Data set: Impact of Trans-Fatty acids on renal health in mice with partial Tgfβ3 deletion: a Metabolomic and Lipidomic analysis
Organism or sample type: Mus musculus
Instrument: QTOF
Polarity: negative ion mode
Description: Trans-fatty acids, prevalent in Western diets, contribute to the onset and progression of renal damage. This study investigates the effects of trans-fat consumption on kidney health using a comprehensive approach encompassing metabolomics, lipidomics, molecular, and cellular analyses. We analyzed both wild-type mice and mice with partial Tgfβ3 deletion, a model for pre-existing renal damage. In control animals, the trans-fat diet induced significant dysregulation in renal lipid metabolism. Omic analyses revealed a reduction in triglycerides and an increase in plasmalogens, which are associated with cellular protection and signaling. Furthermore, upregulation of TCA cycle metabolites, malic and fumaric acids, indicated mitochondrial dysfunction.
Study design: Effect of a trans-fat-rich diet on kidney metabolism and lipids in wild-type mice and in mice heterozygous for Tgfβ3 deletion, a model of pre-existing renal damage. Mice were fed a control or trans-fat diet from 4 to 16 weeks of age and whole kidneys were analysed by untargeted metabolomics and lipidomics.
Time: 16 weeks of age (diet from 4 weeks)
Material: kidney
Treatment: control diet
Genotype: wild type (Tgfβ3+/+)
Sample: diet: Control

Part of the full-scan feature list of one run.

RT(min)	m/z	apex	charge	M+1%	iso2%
20.50	954.104	1.1e3	-	-	-
20.53	150.962	1.1e3	-	-	-
20.55	202.932	1.4e3	-	-	-
20.55	291.882	1.0e3	-	-	-
20.57	1178.156	1.3e3	1	85	-
20.58	1200.188	2.3e3	-	-	-
20.58	269.131	1.2e3	-	-	-
20.58	68.996	9.8e2	-	-	-
20.60	180.916	1.6e3	-	-	-
20.60	157.931	1.0e3	-	-	-
20.62	1177.160	1.6e3	-	-	-
20.63	1184.192	1.8e3	-	-	-
20.63	377.946	1.0e3	-	-	-
20.65	1202.185	1.1e3	-	-	-
20.67	376.950	1.5e3	-	-	-
20.68	1187.188	1.4e3	-	-	-
20.68	888.118	1.3e3	-	-	-
20.68	128.932	1.1e3	-	-	-
20.70	178.951	1.2e3	-	-	-
20.75	1185.193	1.7e3	-	-	-
20.75	180.916	1.5e3	-	-	-
20.75	236.948	1.3e3	-	-	-
20.75	92.902	1.3e3	-	-	-
20.75	1162.176	1.2e3	-	-	-
20.75	511.821	1.1e3	-	-	-
20.77	1198.189	2.3e3	-	-	-
20.77	336.859	2.1e3	-	-	-
20.77	494.874	1.3e3	-	-	-
20.77	1192.157	1.1e3	-	-	-
20.77	344.863	1.1e3	-	-	-
20.77	233.945	1.0e3	-	-	-
20.78	336.877	1.6e3	-	-	-
20.78	221.025	1.3e3	-	-	-
20.78	365.890	1.0e3	-	-	-
20.78	61.989	1.0e3	-	-	-
20.80	650.967	1.0e3	-	-	-
20.80	342.844	9.9e2	-	-	-
20.83	222.949	1.1e3	-	-	-
20.85	671.029	1.2e3	-	-	-
20.85	741.082	1.1e3	-	-	-
20.87	295.991	2.0e3	-	-	-
20.87	1175.164	1.6e3	-	-	-
20.88	310.965	2.3e3	-	-	-
20.88	480.815	1.0e3	-	-	-
20.90	386.982	1.3e3	-	-	-
20.90	274.863	1.0e3	-	-	-
20.92	384.935	1.1e3	-	-	-
20.92	173.910	1.1e3	-	-	-
20.92	306.860	1.1e3	-	-	-
20.95	265.972	2.5e3	-	-	-
20.95	1188.169	1.6e3	-	-	-
20.97	303.862	1.1e3	-	-	-
20.97	367.900	1.1e3	-	-	-
20.98	1199.189	2.2e3	-	-	-
20.98	806.066	1.1e3	-	-	-
20.98	255.939	1.0e3	-	-	-
21.00	1189.165	1.5e3	-	-	-
21.00	342.844	1.2e3	-	-	-
21.02	291.883	1.1e3	-	-	-
21.02	151.895	1.1e3	-	-	-
21.03	1191.159	1.3e3	-	-	-
21.05	336.866	2.0e3	-	-	-
21.05	1201.187	1.5e3	-	-	-
21.07	200.986	1.0e3	-	-	-
21.08	310.859	1.2e3	-	-	-
21.08	451.969	1.1e3	-	-	-
21.10	136.863	1.2e3	-	-	-
21.10	550.799	1.0e3	-	-	-
21.12	744.049	1.4e3	-	-	-
21.12	393.172	1.2e3	-	-	-
21.13	219.951	1.4e3	-	-	-
21.15	97.946	1.3e3	-	-	-
21.15	70.999	1.0e3	-	-	-
21.17	459.003	3.1e3	-	-	-
21.18	239.906	1.1e3	-	-	-
21.18	173.910	1.1e3	-	-	-
21.20	878.088	1.3e3	-	-	-
21.20	272.866	1.1e3	-	-	-
21.22	308.860	1.5e3	-	-	-
21.22	307.969	1.0e3	-	-	-
21.23	1252.175	1.2e3	-	-	-
21.23	378.081	1.1e3	-	-	-
21.25	149.908	1.1e3	-	-	-
21.25	1245.230	9.8e2	-	-	-
21.27	1248.185	1.6e3	1	107	-
21.27	1260.209	1.5e3	1	74	-
21.27	128.932	1.1e3	-	-	-
21.28	236.948	1.2e3	-	-	-
21.28	201.896	1.0e3	-	-	-
21.30	480.881	1.1e3	-	-	-
21.32	188.947	1.8e3	-	-	-
21.32	384.862	1.0e3	-	-	-
21.33	489.827	1.2e3	-	-	-
21.33	476.830	9.9e2	-	-	-
21.35	1244.230	9.9e2	-	-	-
21.37	84.939	1.1e3	-	-	-
21.37	367.903	1.0e3	-	-	-
21.37	365.892	1.0e3	-	-	-
21.38	274.863	1.4e3	-	-	-
21.38	236.945	1.2e3	-	-	-
